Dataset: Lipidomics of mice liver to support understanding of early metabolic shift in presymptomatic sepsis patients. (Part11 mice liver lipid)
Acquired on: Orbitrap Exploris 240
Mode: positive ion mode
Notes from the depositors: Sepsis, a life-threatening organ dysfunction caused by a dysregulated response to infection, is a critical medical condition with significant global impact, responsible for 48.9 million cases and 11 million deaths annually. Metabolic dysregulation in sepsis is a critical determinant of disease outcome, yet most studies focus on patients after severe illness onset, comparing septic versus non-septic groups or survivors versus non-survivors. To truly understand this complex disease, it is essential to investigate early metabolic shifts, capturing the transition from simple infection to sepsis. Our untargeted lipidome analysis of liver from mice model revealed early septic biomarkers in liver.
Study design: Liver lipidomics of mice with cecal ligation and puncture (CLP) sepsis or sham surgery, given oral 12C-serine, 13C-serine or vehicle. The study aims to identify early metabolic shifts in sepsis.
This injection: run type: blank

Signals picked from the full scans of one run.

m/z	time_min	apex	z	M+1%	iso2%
220.183	1.65	8.9e4	-	-	-
205.159	1.65	4.8e4	-	-	-
357.311	1.86	1.6e5	1	23	-
430.389	1.97	1.6e5	1	28	-
298.347	1.97	1.1e5	-	-	-
519.139	1.99	2.0e5	1	47	27
575.106	1.99	1.0e5	1	54	-
597.224	1.99	8.7e4	1	51	24
400.378	1.99	4.8e4	-	-	-
355.070	2.00	1.7e5	1	22	-
559.132	2.00	6.8e4	1	51	42
415.237	2.16	5.4e4	-	-	-
431.384	2.21	5.3e4	-	-	-
459.416	2.21	4.7e4	-	-	-
373.098	2.22	8.3e4	-	-	-
228.196	2.22	6.1e4	-	-	-
355.070	2.22	5.8e4	-	-	-
704.193	2.33	5.0e4	1	55	-
654.332	2.37	1.2e5	-	-	-
710.395	2.37	6.2e4	1	36	-
682.364	2.37	5.1e4	1	49	-
469.081	2.58	5.5e4	-	-	-
447.100	2.58	4.8e4	1	43	-
504.368	2.83	6.1e4	-	-	-
445.120	2.90	1.6e5	1	35	26
649.124	2.90	7.5e4	1	50	37
593.157	2.90	7.1e4	-	-	-
688.163	2.90	4.6e4	-	-	-
594.158	2.90	4.5e4	-	-	-
611.167	2.91	1.6e5	1	64	41
592.420	3.05	6.0e4	-	-	-
631.393	3.08	5.5e4	-	-	-
443.268	3.13	7.2e4	-	-	-
381.298	3.14	5.6e4	-	-	-
477.301	3.14	4.9e4	-	-	-
593.443	3.15	4.9e4	-	-	-
573.360	3.18	5.3e4	-	-	-
636.479	3.18	5.0e4	-	-	-
522.204	3.21	1.9e5	1	42	32
723.542	3.21	6.8e4	2	89	-
839.625	3.23	6.8e4	-	-	-
413.266	3.23	6.3e4	-	-	-
391.284	3.24	7.6e4	-	-	-
642.479	3.24	5.5e4	-	-	-
731.535	3.24	4.9e4	-	-	-
695.022	3.26	6.0e4	-	-	-
617.384	3.26	4.5e4	2	67	-
778.209	3.27	7.2e4	1	72	65
1006.719	3.28	7.4e4	-	-	-
665.500	3.28	6.2e4	-	-	-
1020.698	3.28	4.5e4	-	-	-
810.604	3.30	7.6e4	2	88	-
753.064	3.30	5.9e4	-	-	-
926.688	3.31	7.3e4	1	60	-
694.521	3.33	7.5e4	-	-	-
868.647	3.33	7.0e4	-	-	-
984.730	3.33	6.0e4	-	-	-
686.506	3.33	4.9e4	-	-	-
527.435	3.34	7.3e4	-	-	-
666.001	3.34	4.6e4	-	-	-
585.109	3.35	4.9e4	-	-	-
688.521	3.35	4.6e4	-	-	-
566.176	3.36	9.8e4	1	46	-
682.180	3.36	9.7e4	-	-	-
281.051	3.36	6.7e4	-	-	-
782.085	3.36	5.9e4	-	-	-
559.074	3.37	9.3e4	1	33	-
543.100	3.37	5.1e4	-	-	-
637.469	3.37	4.8e4	-	-	-
624.138	3.38	5.7e4	-	-	-
663.167	3.38	5.3e4	-	-	-
869.148	3.39	6.2e4	-	-	-
643.151	3.41	6.4e4	3	149	-
752.563	3.42	6.6e4	-	-	-
604.456	3.42	5.6e4	3	94	-
478.178	3.42	5.6e4	-	-	-
518.369	3.44	5.4e4	-	-	-
662.833	3.45	8.6e4	-	-	-
840.127	3.45	5.3e4	-	-	-
1072.795	3.45	5.2e4	-	-	-
710.395	3.46	5.0e4	-	-	-
1007.723	3.46	5.0e4	-	-	-
674.288	3.47	8.5e4	1	29	-
897.667	3.47	7.2e4	2	83	-
1043.274	3.51	6.2e4	-	-	-
781.584	3.54	7.1e4	-	-	-
566.176	3.56	7.0e4	1	47	-
898.670	3.56	4.8e4	-	-	-
956.211	3.58	5.7e4	-	-	-
312.362	3.59	5.6e4	-	-	-
681.846	3.61	7.8e4	-	-	-
1014.252	3.61	6.5e4	2	64	-
643.819	3.61	6.4e4	-	-	-
1071.793	3.61	4.9e4	-	-	-
721.208	3.62	8.1e4	3	66	-
312.326	3.62	6.7e4	-	-	-
740.890	3.63	4.7e4	-	-	-
701.861	3.66	7.9e4	-	-	-
762.180	3.66	5.0e4	-	-	-
566.176	3.70	7.1e4	-	-	-
637.970	3.70	4.7e4	-	-	-
759.232	3.71	1.3e5	1	37	-
701.527	3.71	1.3e5	-	-	-
720.874	3.71	1.2e5	-	-	-
533.280	3.71	9.7e4	-	-	-
955.710	3.71	6.9e4	-	-	-
1013.751	3.71	6.9e4	-	-	-
653.407	3.71	4.9e4	-	-	-
557.850	3.71	4.9e4	-	-	-
995.233	3.71	4.6e4	-	-	-
682.516	3.72	9.3e4	-	-	-
758.275	3.72	8.3e4	1	69	-
985.231	3.72	7.9e4	-	-	-
1072.295	3.72	6.6e4	-	-	-
724.144	3.72	5.7e4	-	-	-
585.443	3.72	5.3e4	-	-	-
615.455	3.72	5.2e4	-	-	-
667.177	3.72	5.2e4	-	-	-
740.557	3.73	1.0e5	-	-	-
723.142	3.73	7.5e4	-	-	-
659.482	3.73	6.9e4	2	54	-
623.804	3.73	5.8e4	-	-	-
500.321	3.73	4.9e4	-	-	-
391.342	3.73	4.6e4	-	-	-
701.193	3.74	9.0e4	-	-	-
744.261	3.74	8.1e4	1	72	59
927.189	3.74	6.9e4	-	-	-
705.518	3.74	5.0e4	-	-	-
662.498	3.76	9.5e4	1	35	-
341.353	3.76	5.2e4	-	-	-
739.887	3.77	1.1e5	3	121	-
1100.814	3.78	5.9e4	-	-	-
720.540	3.82	1.1e5	-	-	-
1042.771	3.82	5.4e4	-	-	-
1101.316	3.83	5.2e4	-	-	-
612.162	3.84	9.2e4	1	55	45
759.903	3.90	8.6e4	-	-	-
360.324	3.90	4.6e4	-	-	-
778.916	3.91	1.1e5	-	-	-
687.507	3.95	5.0e4	-	-	-
549.416	3.98	5.9e4	-	-	-
759.569	3.99	1.2e5	-	-	-
492.405	3.99	4.7e4	-	-	-
464.374	4.00	7.2e4	-	-	-
441.298	4.04	4.6e4	1	43	-
419.316	4.07	7.4e4	-	-	-
760.237	4.10	4.6e4	-	-	-
549.150	4.11	1.1e5	1	48	31
568.174	4.11	5.4e4	-	-	-
603.206	4.11	4.7e4	-	-	-
566.176	4.12	1.3e5	-	-	-
567.177	4.12	8.0e4	-	-	-
519.139	4.14	5.1e4	-	-	-
1130.336	4.19	4.7e4	-	-	-
778.584	4.20	1.0e5	-	-	-
797.929	4.28	8.3e4	-	-	-
779.251	4.29	9.7e4	-	-	-
672.130	4.30	4.6e4	-	-	-
817.945	4.31	1.0e5	-	-	-
798.598	4.31	8.8e4	-	-	-
817.276	4.33	1.0e5	-	-	-
355.070	4.33	5.2e4	-	-	-
779.586	4.33	4.6e4	-	-	-
640.195	4.34	1.7e5	1	52	41
616.160	4.34	1.0e5	-	-	-
299.062	4.34	1.0e5	-	-	-
964.709	4.34	5.0e4	-	-	-
817.610	4.41	1.1e5	-	-	-
566.176	4.41	1.1e5	1	58	38
837.292	4.41	1.0e5	-	-	-
549.150	4.41	9.2e4	1	45	-
617.967	4.42	4.7e4	-	-	-
552.197	4.43	7.3e4	1	50	-
798.263	4.46	1.2e5	-	-	-
837.628	4.46	5.7e4	-	-	-
801.552	4.48	1.9e5	1	69	-
829.583	4.48	1.5e5	1	64	-
843.600	4.48	5.9e4	-	-	-
798.932	4.48	5.7e4	-	-	-
836.625	4.49	9.4e4	-	-	-
632.479	4.51	5.3e4	-	-	-
836.958	4.54	1.1e5	-	-	-
856.974	4.57	5.5e4	-	-	-
632.227	4.59	4.9e4	-	-	-
876.321	4.70	5.2e4	-	-	-
855.971	4.72	8.4e4	-	-	-
661.497	4.73	9.9e4	-	-	-
818.280	4.73	9.0e4	1	58	48
617.466	4.73	6.3e4	-	-	-
513.824	4.73	5.2e4	-	-	-
643.151	4.73	5.1e4	-	-	-
832.294	4.75	8.3e4	1	80	50
875.652	4.76	1.4e5	-	-	-
856.305	4.76	1.1e5	3	80	-
617.717	4.76	6.4e4	-	-	-
676.010	4.76	5.9e4	-	-	-
707.015	4.76	4.9e4	-	-	-
646.738	4.77	7.1e4	-	-	-
661.248	4.78	6.7e4	-	-	-
640.195	4.79	1.0e5	1	54	45
675.507	4.88	5.2e4	-	-	-
875.987	4.91	1.1e5	-	-	-
610.403	4.92	8.1e4	-	-	-
686.180	4.99	5.2e4	-	-	-
895.335	5.02	8.4e4	-	-	-
709.519	5.03	4.7e4	-	-	-
875.318	5.06	7.1e4	-	-	-
726.364	5.06	4.5e4	-	-	-
894.666	5.07	7.7e4	1	70	-
719.026	5.08	5.4e4	2	77	-
675.759	5.09	7.0e4	-	-	-
660.997	5.09	5.1e4	-	-	-
915.016	5.10	4.9e4	-	-	-
895.000	5.16	9.4e4	1	35	-
736.037	5.17	4.6e4	-	-	-
914.682	5.19	9.7e4	-	-	-
690.269	5.19	7.3e4	2	57	-
736.204	5.20	5.8e4	-	-	-
687.507	5.22	4.7e4	-	-	-
720.539	5.22	4.6e4	-	-	-
447.346	5.26	5.6e4	-	-	-
914.347	5.27	1.0e5	-	-	-
736.540	5.29	4.8e4	-	-	-
462.147	5.31	7.9e4	1	38	-
746.044	5.33	5.0e4	-	-	-
704.779	5.37	9.2e4	2	52	-
933.694	5.37	7.9e4	3	99	-
745.877	5.38	5.2e4	-	-	-
914.012	5.39	7.4e4	-	-	-
690.523	5.39	6.6e4	-	-	-
690.019	5.39	4.5e4	-	-	-
728.866	5.40	7.8e4	-	-	-
705.030	5.42	6.9e4	-	-	-
933.360	5.43	6.3e4	1	93	-
745.545	5.45	4.7e4	-	-	-
738.540	5.47	8.2e4	-	-	-
952.707	5.52	5.1e4	-	-	-
731.202	5.52	4.9e4	-	-	-
731.535	5.59	6.2e4	-	-	-
953.376	5.61	9.3e4	-	-	-
953.042	5.65	8.3e4	-	-	-
748.046	5.65	5.6e4	-	-	-
953.710	5.65	5.2e4	-	-	-
719.540	5.66	9.0e4	-	-	-
640.195	5.68	1.3e5	1	54	48
748.213	5.68	6.4e4	3	128	-
772.729	5.68	5.7e4	-	-	-
755.717	5.68	5.4e4	-	-	-
690.179	5.69	1.0e5	1	36	-
765.224	5.69	7.7e4	-	-	-
714.216	5.69	7.4e4	-	-	-
748.380	5.70	6.5e4	3	69	-
723.863	5.71	5.0e4	-	-	-
719.290	5.72	9.4e4	2	49	-
741.042	5.72	5.6e4	-	-	-
715.215	5.72	5.4e4	-	-	-
723.696	5.72	4.5e4	-	-	-
765.057	5.76	5.1e4	3	89	-
740.876	5.77	5.8e4	-	-	-
719.038	5.79	5.3e4	-	-	-
733.548	5.80	8.7e4	-	-	-
765.560	5.80	4.7e4	-	-	-
972.055	5.83	5.5e4	-	-	-
716.520	5.85	6.2e4	-	-	-
626.216	5.87	4.7e4	-	-	-
782.235	5.87	4.6e4	-	-	-
775.065	5.88	5.4e4	-	-	-
774.898	5.89	5.1e4	-	-	-
750.883	5.91	6.5e4	-	-	-
726.532	5.91	5.1e4	-	-	-
972.724	5.92	7.7e4	-	-	-
992.070	5.92	6.6e4	-	-	-
750.716	5.94	6.2e4	-	-	-
757.719	5.94	4.8e4	3	120	-
733.801	5.96	7.3e4	-	-	-
734.051	5.96	6.9e4	-	-	-
973.058	5.96	4.7e4	-	-	-
972.389	6.00	7.8e4	-	-	-
767.728	6.01	7.1e4	-	-	-
750.549	6.02	6.9e4	-	-	-
774.730	6.02	4.7e4	-	-	-
847.605	6.04	6.4e4	1	52	-
784.739	6.04	5.1e4	-	-	-
760.391	6.08	6.9e4	-	-	-
272.876	6.09	9.5e4	-	-	-
767.560	6.09	7.3e4	-	-	-
992.405	6.09	5.4e4	-	-	-
878.283	6.11	1.6e5	1	70	60
595.372	6.11	5.7e4	2	45	-
777.401	6.11	5.2e4	-	-	-
726.367	6.12	5.0e4	-	-	-
784.572	6.13	5.5e4	2	69	-
760.055	6.13	4.9e4	-	-	-
748.563	6.14	7.9e4	-	-	-
752.885	6.14	6.4e4	-	-	-
906.313	6.14	5.5e4	1	89	78
748.813	6.14	5.0e4	-	-	-
777.233	6.15	1.0e5	-	-	-
743.378	6.15	6.4e4	-	-	-
701.193	6.15	4.7e4	-	-	-
991.736	6.16	1.0e5	-	-	-
753.056	6.16	8.2e4	-	-	-
794.413	6.16	6.3e4	-	-	-
736.207	6.16	5.8e4	-	-	-
743.211	6.18	5.8e4	-	-	-
784.405	6.18	5.1e4	-	-	-
760.551	6.18	4.8e4	-	-	-
760.223	6.19	8.9e4	-	-	-
778.916	6.19	6.7e4	-	-	-
777.068	6.19	5.5e4	-	-	-
748.311	6.20	9.3e4	-	-	-
991.402	6.20	4.9e4	-	-	-
801.583	6.24	6.0e4	-	-	-
755.556	6.25	8.9e4	1	40	-
752.717	6.25	5.8e4	2	98	-
735.874	6.26	6.4e4	-	-	-
763.323	6.26	4.8e4	-	-	-
770.231	6.28	4.7e4	-	-	-
714.215	6.31	7.0e4	1	69	66
1010.749	6.35	5.3e4	3	147	-
786.741	6.37	6.7e4	3	100	-
745.548	6.38	7.1e4	-	-	-
770.064	6.38	6.2e4	-	-	-
745.713	6.38	5.3e4	-	-	-
787.242	6.38	4.7e4	-	-	-
786.908	6.42	4.9e4	-	-	-
769.896	6.43	6.5e4	-	-	-
763.071	6.44	8.0e4	-	-	-
779.738	6.44	6.9e4	-	-	-
1011.418	6.44	5.2e4	-	-	-
796.581	6.47	4.8e4	-	-	-
762.821	6.48	8.5e4	-	-	-
762.726	6.48	6.8e4	-	-	-
777.833	6.49	5.1e4	-	-	-
764.543	6.51	1.0e5	1	52	-
779.570	6.51	7.4e4	-	-	-
755.388	6.52	6.4e4	-	-	-
978.761	6.52	5.1e4	1	68	-
570.548	6.53	1.9e5	1	35	-
742.562	6.53	1.1e5	1	40	-
738.209	6.53	5.6e4	-	-	-
780.509	6.53	5.1e4	-	-	-
1030.765	6.54	5.7e4	-	-	-
762.563	6.55	7.4e4	-	-	-
755.221	6.55	5.4e4	-	-	-
721.204	6.55	4.8e4	-	-	-
777.581	6.59	8.0e4	-	-	-
738.543	6.60	4.7e4	-	-	-
755.054	6.61	5.8e4	-	-	-
738.376	6.62	5.9e4	-	-	-
779.402	6.65	5.3e4	-	-	-
789.411	6.65	5.1e4	-	-	-
777.079	6.67	5.2e4	-	-	-
724.041	6.68	4.7e4	-	-	-
772.232	6.70	7.2e4	2	52	-
777.332	6.71	7.6e4	-	-	-
755.053	6.71	4.8e4	-	-	-
760.224	6.72	5.8e4	-	-	-
813.760	6.72	4.9e4	-	-	-
791.843	6.73	7.4e4	-	-	-
765.061	6.75	6.8e4	-	-	-
747.883	6.75	4.5e4	-	-	-
792.093	6.81	6.5e4	2	52	-
789.578	6.82	5.2e4	-	-	-
772.399	6.84	6.4e4	-	-	-
806.255	6.84	4.6e4	-	-	-
520.486	6.86	5.6e4	-	-	-
1050.113	6.86	5.3e4	-	-	-
1049.779	6.88	6.1e4	-	-	-
740.551	6.88	5.0e4	3	81	-
789.243	6.89	6.2e4	-	-	-
764.894	6.89	5.8e4	-	-	-
687.507	6.89	5.5e4	-	-	-
799.251	6.90	4.8e4	-	-	-
774.734	6.92	5.1e4	-	-	-
781.738	6.92	4.9e4	-	-	-
757.390	6.92	4.6e4	-	-	-
806.600	6.93	9.1e4	-	-	-
716.522	6.93	7.3e4	-	-	-
823.434	6.93	6.6e4	-	-	-
798.920	6.93	5.8e4	-	-	-
823.602	6.94	5.1e4	-	-	-
761.632	6.94	5.0e4	-	-	-
737.641	6.95	9.1e4	-	-	-
723.539	6.95	7.7e4	-	-	-
792.343	6.95	5.5e4	-	-	-
817.609	6.95	5.4e4	-	-	-
740.712	6.95	5.4e4	-	-	-
798.749	6.95	4.7e4	-	-	-
760.628	6.97	9.8e4	-	-	-
781.906	6.97	6.2e4	-	-	-
806.096	6.99	6.0e4	1	46	-
774.565	7.01	8.4e4	-	-	-
757.556	7.01	5.3e4	-	-	-
750.385	7.01	4.8e4	-	-	-
791.590	7.02	6.2e4	-	-	-
757.722	7.02	5.0e4	-	-	-
750.550	7.02	4.8e4	-	-	-
806.854	7.03	5.1e4	-	-	-
662.233	7.04	9.2e4	-	-	-
